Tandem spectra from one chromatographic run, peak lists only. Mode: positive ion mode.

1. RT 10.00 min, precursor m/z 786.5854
mz,intensity
170.0869,36
184.0704,101
185.0755,85
188.0595,33
229.1031,54
272.2467,44
331.1492,29
355.1757,37
377.1663,47
563.3416,30
625.1697,36
672.4318,97
674.4589,89
675.4802,56
678.4551,54
731.5385,29
748.0114,40
758.5724,38
783.1896,38
784.5785,146
784.7096,35
786.5830,999

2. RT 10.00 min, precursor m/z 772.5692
mz,intensity
138.0604,194
169.0124,204
179.1032,206
189.1660,180
194.1229,194
219.1727,182
226.2317,200
236.2384,245
254.2558,253
279.0524,184
293.1984,180
333.2025,196
335.2170,919
363.2603,198
391.2860,748
392.2804,241
494.3560,206
519.3684,231
553.3861,249
575.5889,208
716.6047,180
772.5650,999

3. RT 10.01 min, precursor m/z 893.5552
mz,intensity
109.0987,61
239.0906,52
362.1570,56
399.9142,43
539.2446,999
540.2462,598
541.2421,70
542.2302,55
543.2435,45
583.2311,115
612.2607,50
614.2549,53
615.2598,373
616.2528,47
692.5331,48
726.9579,44
732.0546,44
750.5085,44
812.8152,46
873.6887,60
890.5615,50
893.5519,277

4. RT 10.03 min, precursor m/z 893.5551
mz,intensity
274.1165,30
282.0546,30
538.2327,33
539.2438,999
540.2446,369
541.2520,59
571.2699,47
583.2250,55
614.2548,41
615.2560,216
616.2569,62
891.5903,32
893.5533,236

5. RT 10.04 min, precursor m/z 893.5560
mz,intensity
538.2300,44
539.2413,999
540.2456,306
541.2427,76
615.2581,226
616.2628,69
893.5634,172

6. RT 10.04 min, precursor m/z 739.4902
mz,intensity
179.0284,108
184.1716,112
203.1021,102
219.2054,130
242.1300,117
251.1356,189
265.2547,138
331.1711,113
391.2518,290
392.2551,237
410.2647,108
411.3460,110
421.2548,98
521.3997,182
547.3806,120
581.4338,103
641.9586,139
659.5148,135
736.4448,124
737.4615,210
737.6082,211
739.4929,999

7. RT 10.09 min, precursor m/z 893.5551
mz,intensity
538.2415,33
539.2404,999
540.2410,285
541.2481,69
583.2256,37
614.2515,40
615.2561,235
616.2606,95
893.5546,195

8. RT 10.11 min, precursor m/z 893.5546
mz,intensity
539.2403,999
540.2434,408
541.2488,92
615.2540,259
616.2576,71
617.2548,31
893.5538,271

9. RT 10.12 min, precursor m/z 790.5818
mz,intensity
119.0062,98
173.1178,76
185.0795,68
191.0286,51
281.0992,42
322.2104,53
441.0527,52
492.3168,43
521.3865,71
548.4011,145
566.3315,63
678.4509,94
679.4608,68
692.4698,50
730.3680,46
735.5056,47
786.5869,84
787.0492,43
787.5565,58
787.8032,39
788.5601,62
790.5898,999

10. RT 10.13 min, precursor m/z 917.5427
mz,intensity
193.0535,75
205.0199,80
246.1242,59
283.0265,74
487.2034,70
501.2197,84
529.2272,145
530.2236,91
533.2596,195
552.2608,57
589.2420,999
590.2444,319
591.1741,63
591.2799,90
603.1114,57
607.2542,84
611.2753,61
620.2378,72
674.2945,58
675.2853,309
676.2875,84
689.3009,69

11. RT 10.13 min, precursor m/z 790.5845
mz,intensity
184.0775,231
186.0761,99
196.0691,88
228.9354,82
235.0941,99
244.8621,84
256.1210,72
323.3077,73
340.2144,84
353.1144,71
355.0728,77
365.1855,75
391.9579,71
395.9929,77
488.0143,73
625.2792,79
635.5922,70
679.4515,91
719.5956,98
786.5588,141
787.5630,130
790.5814,999

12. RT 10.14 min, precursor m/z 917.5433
mz,intensity
277.2181,99
326.9449,95
529.2247,197
529.9854,85
530.2252,218
531.2270,152
560.2300,95
579.2383,106
589.2416,999
590.1939,84
590.2676,188
605.2622,126
608.2894,93
638.2878,121
675.1829,96
675.2832,381
676.2808,200
722.4781,94
749.2700,92
867.9783,105
902.5220,93
917.5442,422

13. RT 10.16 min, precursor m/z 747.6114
mz,intensity
111.0807,115
117.9575,77
119.9739,96
254.8928,98
293.1726,61
307.2733,59
311.2310,97
349.1657,65
420.3199,67
503.3627,56
606.5577,70
643.0466,86
644.4055,87
660.4835,76
677.5497,60
685.4489,82
733.5142,57
744.5194,102
744.8489,195
745.5324,175
745.5916,110
747.6124,999

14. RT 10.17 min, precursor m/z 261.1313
mz,intensity
161.1112,105
175.1181,135
177.9549,126
187.0611,116
204.8611,85
215.1228,52
215.8898,85
244.1043,75
261.1308,999

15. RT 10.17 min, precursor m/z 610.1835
mz,intensity
115.9531,153
149.0475,317
167.0493,175
171.0690,161
221.0826,575
239.0950,891
241.0994,239
267.0029,469
268.0132,352
268.9954,271
281.0483,362
285.0106,956
287.0045,174
297.0887,215
299.0635,519
300.0608,301
324.2948,172
355.0703,999
356.0658,414
400.9813,220
416.0349,204
418.9922,156

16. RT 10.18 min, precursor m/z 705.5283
mz,intensity
177.1641,176
190.1107,182
223.1336,169
240.1375,146
261.1818,303
279.1926,148
286.1489,209
303.2300,180
304.1501,703
322.1655,558
323.1614,233
351.1583,146
382.9589,212
416.2765,262
434.2875,544
462.2890,241
465.2722,188
475.3012,142
646.4971,165
686.1281,190
703.5037,207
705.5302,999

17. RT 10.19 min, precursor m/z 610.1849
mz,intensity
147.0641,184
149.0439,165
167.0533,72
221.0847,192
222.0849,75
225.0470,78
239.0940,247
267.0034,184
268.9931,77
281.0493,247
282.0496,94
285.0058,171
299.0594,181
326.9659,86
355.0699,999
356.0706,148
357.0706,133
400.9849,88
402.0031,91
418.9913,65
420.9828,98
607.2672,78

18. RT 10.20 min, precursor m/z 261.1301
mz,intensity
115.9575,108
119.9822,128
151.1324,108
177.9483,40
186.0508,133
202.0994,164
228.1222,120
230.8575,92
261.1295,999

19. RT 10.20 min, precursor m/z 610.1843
mz,intensity
149.0391,203
155.0061,108
194.9742,91
221.0831,264
225.0372,139
239.1071,109
266.9454,95
267.0004,427
281.0490,435
285.0085,225
286.0034,108
286.9951,107
300.0615,208
341.0265,96
355.0668,999
356.0739,105
357.0647,296
400.9885,363
415.0375,122
419.9995,210
557.5237,96
589.1687,154

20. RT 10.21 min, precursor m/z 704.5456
mz,intensity
176.1020,481
177.0554,211
188.1096,217
190.1218,848
245.1140,337
263.1288,294
286.1449,924
287.1478,260
304.1492,550
305.1648,356
322.1660,893
323.1695,207
350.1602,999
374.2718,337
434.2854,607
435.3004,215
461.3372,192
462.2941,343
591.3991,236
592.3613,375
592.4189,437
646.5189,205

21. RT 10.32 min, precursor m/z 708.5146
mz,intensity
363.0553,49
383.1369,72
439.2018,114
440.1959,43
443.3080,50
485.3841,46
494.1731,47
495.2135,43
495.2675,760
496.2675,395
497.2820,77
551.3250,999
552.3245,367
553.3391,94
607.3174,57
607.3893,832
608.3907,502
609.4000,123
663.4502,428
663.5066,88
664.4486,250
665.4594,71

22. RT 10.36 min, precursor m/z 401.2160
mz,intensity
147.1148,145
246.0833,130
248.0783,131
274.0998,77
274.1271,87
297.1265,88
317.1293,89
325.1427,78
326.1565,86
326.6589,72
327.1529,72
344.6637,112
345.1667,82
345.6655,110
349.9801,76
352.6789,999
353.1772,545
353.6746,707
354.1780,249
354.6788,212
359.1636,82
364.1372,81

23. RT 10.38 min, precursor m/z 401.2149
mz,intensity
116.9720,124
117.9622,66
162.1348,63
173.1280,99
191.1124,62
191.1444,84
232.0575,67
246.0945,63
261.0691,73
280.0831,75
298.9693,120
329.9733,75
344.6634,104
345.6652,90
346.1499,70
352.6754,999
353.1777,240
353.6776,342
354.1755,187
354.6604,78
355.1991,129
378.0160,69

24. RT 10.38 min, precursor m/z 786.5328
mz,intensity
122.0963,46
123.0881,80
124.0855,999
125.0797,180
184.0660,36
495.2617,74
496.2632,68
551.3219,199
552.3259,79
607.3932,179
608.3934,110
663.4427,74
664.4249,30

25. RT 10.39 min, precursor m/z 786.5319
mz,intensity
123.0809,49
124.0862,999
125.0838,248
126.0662,49
126.1033,59
160.0290,51
184.0753,142
353.3112,43
495.2738,48
496.2725,62
504.4038,42
551.3307,253
552.3415,63
553.3319,55
583.3821,40
607.3908,146
608.3933,63
609.3463,38
663.4493,199
685.4538,66
783.1711,37
783.4261,43

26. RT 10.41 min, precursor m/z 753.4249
mz,intensity
167.1745,117
226.2061,98
294.2894,210
315.1994,208
351.1186,117
465.2994,103
481.2794,100
491.0701,103
496.2681,208
544.9620,126
551.3198,265
563.4525,171
617.1461,110
664.9531,98
685.4339,999
686.1638,204
686.4273,471
687.4464,249
691.9167,148
704.3702,110
722.3844,105
749.5864,101

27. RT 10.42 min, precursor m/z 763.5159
mz,intensity
101.0720,999
135.0405,80
161.1320,100
184.0523,82
184.0764,98
269.0911,84
366.1488,59
397.2227,105
467.3789,119
507.1205,54
607.4113,48
633.4645,56
661.5017,66
662.3214,75
664.3369,54
678.9978,77
679.9493,56
693.2811,46
697.9456,78
725.5102,59
761.5553,72
761.5988,53

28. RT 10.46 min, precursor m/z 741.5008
mz,intensity
95.0863,98
153.1396,54
180.1082,41
185.0699,66
241.2139,55
247.0462,64
284.0163,69
295.0712,45
355.1328,57
417.3759,65
463.2870,77
464.2928,62
464.3199,72
464.4127,41
481.0221,56
531.0953,57
561.5199,79
573.3853,50
615.4001,60
617.0262,41
739.4940,41
741.5087,999

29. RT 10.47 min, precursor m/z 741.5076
mz,intensity
133.0998,50
185.0741,31
266.2596,30
294.1917,36
319.0450,33
389.2185,52
429.1198,39
439.3586,35
455.0046,34
464.2901,45
503.3015,39
537.9626,40
607.3019,36
622.0683,31
632.0864,39
660.0313,35
685.4305,34
685.4711,40
686.8164,35
696.9820,32
739.5652,33
741.5101,999

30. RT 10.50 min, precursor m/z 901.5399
mz,intensity
442.2656,81
563.2294,778
564.2285,222
564.3009,87
565.2286,144
575.2533,91
605.5146,83
614.4109,87
622.2429,278
623.1680,96
623.2565,999
623.3191,105
624.2244,103
624.2543,127
625.2528,118
676.3219,87
687.8165,92
711.5887,96
717.0493,89
864.0150,120
872.5593,81
883.4805,89

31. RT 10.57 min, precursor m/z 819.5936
mz,intensity
120.9843,356
154.1237,240
255.0607,376
277.0956,283
318.9668,290
394.9544,313
401.0060,217
407.1758,290
410.1743,298
521.2586,252
579.0355,271
685.4384,650
686.4344,290
707.0256,256
707.4727,321
749.2371,252
750.2574,298
815.5442,271
816.5391,283
817.0359,286
817.5788,999
817.6317,225

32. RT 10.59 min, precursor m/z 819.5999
mz,intensity
144.9875,305
161.0535,233
227.0336,216
236.1342,347
279.0415,254
326.2159,309
429.2536,220
444.0528,279
467.0055,343
594.3859,207
618.4564,195
648.2811,347
681.2841,245
705.4573,588
707.4675,237
708.4769,470
771.5524,364
815.5716,207
816.0583,245
816.5504,271
817.5679,999
817.6428,385

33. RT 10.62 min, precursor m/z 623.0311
mz,intensity
245.9384,100
269.9379,144
270.9185,173
274.9315,102
287.9786,98
289.9405,229
290.9254,119
311.9366,104
331.9511,133
373.9601,148
393.9684,280
413.9813,294
415.9690,139
455.9835,544
475.9901,492
477.9826,173
478.9910,134
539.9599,188
540.0096,980
541.0082,196
558.0146,443
623.0319,999

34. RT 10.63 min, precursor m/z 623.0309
mz,intensity
125.9897,104
168.0124,71
274.9295,62
289.9454,108
290.9164,53
291.9345,109
331.9537,94
353.9497,78
354.9398,64
371.9706,86
393.9714,211
395.9646,85
413.9722,105
415.9738,132
455.9900,94
475.9880,193
477.9839,275
540.0045,999
541.0200,125
558.0227,246
559.0140,64
623.0363,623

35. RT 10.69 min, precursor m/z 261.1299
mz,intensity
119.0578,71
145.1044,124
170.9933,68
176.1408,128
204.1121,91
217.1486,44
222.8549,65
230.8726,69
234.9715,94
245.0840,109
261.1310,999

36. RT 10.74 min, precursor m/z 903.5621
mz,intensity
519.2399,240
520.2374,565
521.2573,308
522.2486,161
575.1965,185
575.2603,290
576.2572,177
591.2480,208
606.2844,863
607.2909,287
623.2385,632
624.2656,318
686.1400,232
693.3998,177
764.5399,220
826.5453,169
833.6086,159
886.5416,222
901.5799,269
901.7170,163
901.8700,173
903.5586,999

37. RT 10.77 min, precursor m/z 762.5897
mz,intensity
120.0779,95
135.1191,119
147.1135,88
165.0934,122
181.1210,125
184.0719,95
240.1593,89
290.1320,118
316.1850,239
320.2072,114
334.1288,137
382.2161,107
538.3388,245
605.4518,87
606.4619,150
650.4643,387
651.4744,182
652.4794,95
706.2431,92
760.2080,99
760.6009,101
762.5911,999

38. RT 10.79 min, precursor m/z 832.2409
mz,intensity
207.0295,204
221.0850,519
225.0449,233
239.0980,305
257.1431,235
267.0898,221
281.0573,454
285.0882,358
299.0571,528
344.9731,348
355.0691,999
359.0251,396
408.9991,247
415.0383,233
429.0931,370
588.5814,214
698.5317,216
773.6085,276
783.5407,293
830.1584,274
830.4210,396
830.5612,211

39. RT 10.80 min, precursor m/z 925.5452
mz,intensity
511.2075,228
527.1545,178
527.2180,189
541.2162,509
542.2427,371
543.2298,197
551.2440,333
553.2514,205
554.2255,182
570.2711,174
597.2509,396
598.2669,287
627.2564,582
628.2679,643
629.2636,549
629.2947,306
907.5334,452
908.5379,607
909.5363,195
923.1414,180
923.6812,224
925.5463,999

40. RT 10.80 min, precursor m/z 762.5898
mz,intensity
129.9987,113
148.0746,108
184.0793,109
217.0974,135
220.1247,93
334.1208,119
362.2028,122
382.2235,143
436.2646,95
457.0142,123
464.2276,95
492.3370,156
493.3540,92
538.3564,137
599.4800,103
604.4767,171
650.4738,166
651.4868,115
652.4578,149
687.1215,118
760.6195,113
762.5825,999

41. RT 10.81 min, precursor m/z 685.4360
mz,intensity
169.0503,171
207.0278,147
221.0448,137
221.0820,410
225.0404,347
239.0953,265
240.0928,139
282.0644,144
287.7467,164
301.0495,166
319.2732,176
341.0094,251
342.0147,407
355.0659,210
359.0263,443
360.0348,140
367.1181,137
402.9843,181
418.9958,289
429.0855,407
608.4200,156
685.4337,999

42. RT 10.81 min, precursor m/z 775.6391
mz,intensity
208.1319,126
264.2727,66
278.9756,82
313.2112,48
338.1696,45
377.2274,97
417.2527,55
418.6583,63
475.8121,66
538.2683,70
568.4559,110
607.4568,131
624.4374,97
633.3127,79
684.7712,49
687.5991,60
707.1857,73
714.3872,51
733.0515,79
734.9891,63
773.5669,68
775.6470,999

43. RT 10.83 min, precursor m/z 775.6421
mz,intensity
185.0700,93
214.9691,137
226.9463,127
237.1610,142
266.9908,75
296.9711,184
313.2729,90
323.2136,93
333.1975,125
339.1845,96
400.9913,84
431.0487,75
479.3002,102
536.9873,76
569.0199,91
611.9656,118
628.4839,113
632.3564,84
734.5923,99
742.4832,115
773.6167,110
775.6537,999

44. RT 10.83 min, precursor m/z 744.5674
mz,intensity
99.1201,152
180.9567,92
195.0013,126
212.0605,108
231.9973,79
349.1917,122
357.1938,112
361.2554,77
425.1742,92
461.9525,95
465.2983,105
472.9623,72
577.4022,82
607.2019,90
630.3796,77
676.5433,211
676.5851,999
677.5959,276
677.6688,83
685.6255,83
697.6837,116
741.4972,99

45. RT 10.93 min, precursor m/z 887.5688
mz,intensity
283.9893,45
318.9871,64
347.9027,73
382.2491,52
513.1522,66
515.2474,92
524.4688,29
548.2445,69
550.2770,35
560.1055,44
561.2565,31
576.2712,54
593.3051,82
595.2785,45
600.9514,38
827.5370,143
828.5493,89
849.0002,44
870.5724,34
871.5462,32
885.5538,93
887.5678,999

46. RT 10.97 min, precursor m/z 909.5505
mz,intensity
115.9599,123
149.0433,140
155.0436,184
158.9727,126
167.0540,152
221.0868,118
240.0948,174
268.0633,132
281.0412,201
293.1964,141
295.1043,145
322.8858,129
342.9956,117
344.0070,201
355.2456,126
421.2650,143
429.0870,223
539.2032,141
576.2506,154
772.9700,128
781.5817,120
909.5636,999

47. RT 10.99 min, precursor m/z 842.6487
mz,intensity
173.0576,128
243.9345,165
318.9869,175
319.0511,126
430.2895,151
442.9313,119
448.2798,131
478.9621,179
499.3099,184
503.2385,202
521.2594,238
565.2007,293
565.2515,426
566.2437,268
573.0222,107
610.4491,112
613.1057,130
731.5098,112
739.9453,109
777.0509,98
840.6434,214
842.6388,999

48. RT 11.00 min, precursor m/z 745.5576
mz,intensity
119.9496,49
170.9633,54
194.9960,49
265.2487,54
289.1295,48
459.3117,92
504.3875,83
521.3062,74
522.3071,56
523.3066,45
559.9789,47
605.9401,62
633.4256,392
634.4374,108
634.4711,74
635.4473,106
659.0573,49
702.3873,62
714.1642,56
743.5082,48
743.5485,59
745.5569,999

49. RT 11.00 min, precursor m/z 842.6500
mz,intensity
149.0912,48
221.1134,94
252.9108,49
287.1026,52
381.8726,48
389.2083,77
417.2744,55
449.3030,48
449.9184,63
504.2641,95
564.2355,56
565.2512,95
590.9979,50
593.3734,69
613.0424,59
685.1357,53
719.4883,48
730.5269,124
822.0139,64
840.3145,66
840.6506,145
842.6432,999

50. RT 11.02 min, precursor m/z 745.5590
mz,intensity
100.1129,53
129.9833,41
326.0099,38
333.2156,39
393.3011,31
405.1858,41
409.1974,30
465.0210,39
504.3855,34
521.3083,189
522.3129,54
633.4395,330
634.4415,123
635.4372,76
681.2001,46
684.6166,41
690.5920,30
704.9746,33
726.6922,34
743.5895,49
743.6606,33
745.5573,999

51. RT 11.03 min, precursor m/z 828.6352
mz,intensity
111.0469,267
194.1294,318
200.1004,154
205.1258,145
222.1563,217
249.0366,175
263.2555,227
279.1654,178
322.2051,276
349.2356,161
391.2857,999
392.2572,407
463.2953,124
489.4289,145
504.2409,126
521.3310,192
575.4490,220
576.4313,112
582.4915,180
717.5129,143
761.6611,126
825.5815,145

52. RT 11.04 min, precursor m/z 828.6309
mz,intensity
207.1344,159
221.0839,142
281.0994,121
306.0890,125
378.2674,101
391.2832,564
392.2739,127
393.2772,121
464.9502,112
500.3093,124
521.1530,110
547.3090,95
579.0872,135
669.4172,155
684.9713,121
745.0500,133
760.5739,110
776.9949,93
780.3911,90
793.0483,113
802.5566,98
828.6291,999

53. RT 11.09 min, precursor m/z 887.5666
mz,intensity
299.0488,78
327.1101,145
515.2298,86
517.2486,88
553.2693,99
575.2650,212
592.2632,80
593.2409,91
593.2779,153
594.3002,95
595.3114,85
609.2863,103
719.4643,88
723.9669,98
733.9668,80
749.2556,80
825.5878,124
828.5225,86
837.0198,91
841.4637,122
885.5753,235
887.5643,999

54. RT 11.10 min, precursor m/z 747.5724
mz,intensity
117.9594,18
169.0436,18
251.1192,24
386.3029,29
409.1844,19
521.3041,18
523.3125,33
524.3363,24
525.3160,32
545.3843,17
579.2340,19
590.5126,18
633.4259,85
634.4584,19
635.4515,213
636.4474,68
661.0029,24
677.5976,17
711.0203,21
744.4593,21
745.5491,202
747.5722,999

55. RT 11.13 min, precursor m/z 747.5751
mz,intensity
227.0215,15
329.0940,17
409.3058,18
411.1562,15
429.2835,18
459.3155,27
469.1710,17
522.3117,23
523.3233,65
524.3361,33
609.0908,20
619.4359,15
633.4304,23
635.4398,138
636.4509,55
637.4482,18
676.6063,22
681.2679,14
706.0035,17
744.1464,25
745.5681,182
747.5706,999

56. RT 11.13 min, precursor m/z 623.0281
mz,intensity
161.9976,119
208.9496,117
226.0061,134
232.9147,119
267.9419,142
309.9565,140
331.9552,194
373.9627,162
393.9661,142
394.9657,133
413.9685,246
415.9833,165
416.9749,188
455.9893,197
476.0052,245
477.9883,448
484.3350,129
540.0107,999
541.0197,211
558.0199,560
621.4255,130
623.0279,894

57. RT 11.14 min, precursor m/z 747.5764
mz,intensity
184.0788,60
249.1222,76
306.3191,57
308.9512,61
459.3082,49
461.3046,63
476.2445,60
521.3006,87
521.3479,51
523.3236,74
524.2772,59
524.3254,83
545.2620,52
547.2162,50
608.9683,63
633.4313,231
634.4393,117
635.4641,155
636.4489,112
637.4564,54
745.5624,562
747.5781,999

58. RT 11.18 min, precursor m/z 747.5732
mz,intensity
176.1465,30
343.2169,33
363.1909,36
490.9922,37
521.3088,53
523.3293,69
557.0007,28
633.3578,32
633.4283,206
634.4338,47
635.3531,31
635.4421,250
636.3323,29
636.4477,104
659.2802,38
678.5903,28
705.4846,35
705.8110,32
743.3754,32
745.4968,49
745.5582,455
747.5751,999

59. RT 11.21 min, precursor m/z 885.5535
mz,intensity
244.1791,48
298.2078,40
384.7330,39
391.0077,31
459.2123,47
515.2643,69
516.2505,52
548.2787,40
549.2828,49
575.2609,51
576.2684,31
576.2982,37
605.2341,40
692.9983,34
739.1628,40
747.5921,102
766.5193,54
826.5432,41
847.0403,40
881.5716,34
883.6556,41
885.5460,999

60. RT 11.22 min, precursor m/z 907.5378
mz,intensity
513.2278,442
517.2874,449
532.2443,507
547.2197,492
551.1887,427
555.2159,420
575.1870,406
575.2830,731
577.2794,601
580.2277,630
606.2288,623
627.2302,507
633.2292,565
633.3582,492
634.2296,398
661.2980,565
662.3221,999
691.0025,471
784.9754,507
885.4507,427
903.5528,710
904.5451,550

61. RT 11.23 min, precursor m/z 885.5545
mz,intensity
129.9919,43
185.8874,40
297.0172,35
365.1659,41
435.0629,42
469.4013,39
473.2550,55
489.2434,35
515.2426,36
547.2733,36
547.4284,36
562.9975,36
575.2723,98
576.1376,37
576.2557,75
592.1658,42
811.8218,46
826.5300,40
841.0228,36
870.5643,36
883.6042,70
885.5544,999

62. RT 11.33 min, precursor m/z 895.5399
mz,intensity
117.9603,53
158.9890,46
359.0193,67
379.8905,37
504.2303,37
541.2186,999
542.2325,245
543.1998,46
543.2375,65
556.1910,47
568.9999,37
585.1504,40
585.2209,104
586.2074,49
615.2565,36
617.2372,322
618.2401,126
619.2361,38
631.3749,43
827.7400,38
893.6697,37
895.5342,258

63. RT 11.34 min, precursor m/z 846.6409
mz,intensity
207.0282,709
254.9826,827
278.9993,741
281.1070,483
350.9173,849
415.2000,559
453.2710,548
465.2462,816
493.3287,730
544.9552,602
574.2434,687
604.3958,687
604.4655,891
665.4346,494
671.9991,741
768.9699,913
777.3209,429
805.0811,633
816.0547,999
821.0840,516
843.4865,602
844.0737,548

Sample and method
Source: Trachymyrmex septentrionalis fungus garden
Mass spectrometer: maXis
Study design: Fungus garden extracts from Trachymyrmex septentrionalis ant colonies were profiled by LC-MS/MS to test an ion identity networking workflow. The design is observational across colonies, with methanol blanks and a standard mix.
Latitude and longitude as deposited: 30.34 N, 84.25 W
Extract: dichloromethane-methanol 2:1
Method: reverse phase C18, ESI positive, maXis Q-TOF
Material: fungus garden
Title: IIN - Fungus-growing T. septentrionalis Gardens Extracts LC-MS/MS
